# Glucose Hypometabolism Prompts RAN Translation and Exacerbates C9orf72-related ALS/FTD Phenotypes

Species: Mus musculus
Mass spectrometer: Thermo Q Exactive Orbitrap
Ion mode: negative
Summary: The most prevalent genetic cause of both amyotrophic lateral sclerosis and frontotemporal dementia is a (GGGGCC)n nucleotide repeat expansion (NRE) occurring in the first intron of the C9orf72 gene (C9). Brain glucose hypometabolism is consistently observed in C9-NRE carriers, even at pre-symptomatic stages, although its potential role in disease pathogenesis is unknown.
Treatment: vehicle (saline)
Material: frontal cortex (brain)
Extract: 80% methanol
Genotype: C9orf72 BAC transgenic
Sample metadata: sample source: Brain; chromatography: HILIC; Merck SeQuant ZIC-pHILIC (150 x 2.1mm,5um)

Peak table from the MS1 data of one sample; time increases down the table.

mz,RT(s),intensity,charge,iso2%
89.046,795,2.2e4,-,-
88.012,795,2.0e4,-,-
123.045,795,2.0e4,-,-
392.942,796,2.6e5,1,-
132.975,796,1.0e5,-,-
357.070,796,9.3e4,-,-
394.930,796,8.3e4,-,-
536.068,796,7.4e4,-,-
587.029,796,7.4e4,-,-
83.025,796,3.6e4,-,-
194.997,796,3.5e4,-,-
119.025,796,3.3e4,-,-
189.052,796,3.0e4,-,-
119.038,796,2.8e4,-,-
706.988,796,2.3e4,-,-
157.033,796,1.8e4,-,-
78.959,799,1.4e5,-,-
391.946,799,6.1e4,-,-
349.054,799,3.2e4,-,-
151.026,799,2.0e4,-,-
234.158,799,1.7e4,-,-
313.969,800,2.5e5,-,-
171.103,800,5.2e4,-,-
416.966,800,4.4e4,-,-
306.979,800,4.4e4,-,-
237.987,800,3.9e4,-,-
119.030,800,2.9e4,-,-
209.009,800,2.6e4,-,-
205.035,800,2.0e4,-,-
169.050,800,2.0e4,-,-
235.991,801,1.6e5,-,-
384.957,801,6.8e4,-,-
210.008,801,4.3e4,-,-
167.002,801,2.3e4,-,-
238.985,801,2.1e4,-,-
97.029,801,1.9e4,-,-
140.977,801,1.7e4,-,-
254.913,803,2.6e5,-,-
182.997,803,9.3e4,-,-
146.025,803,6.2e4,-,-
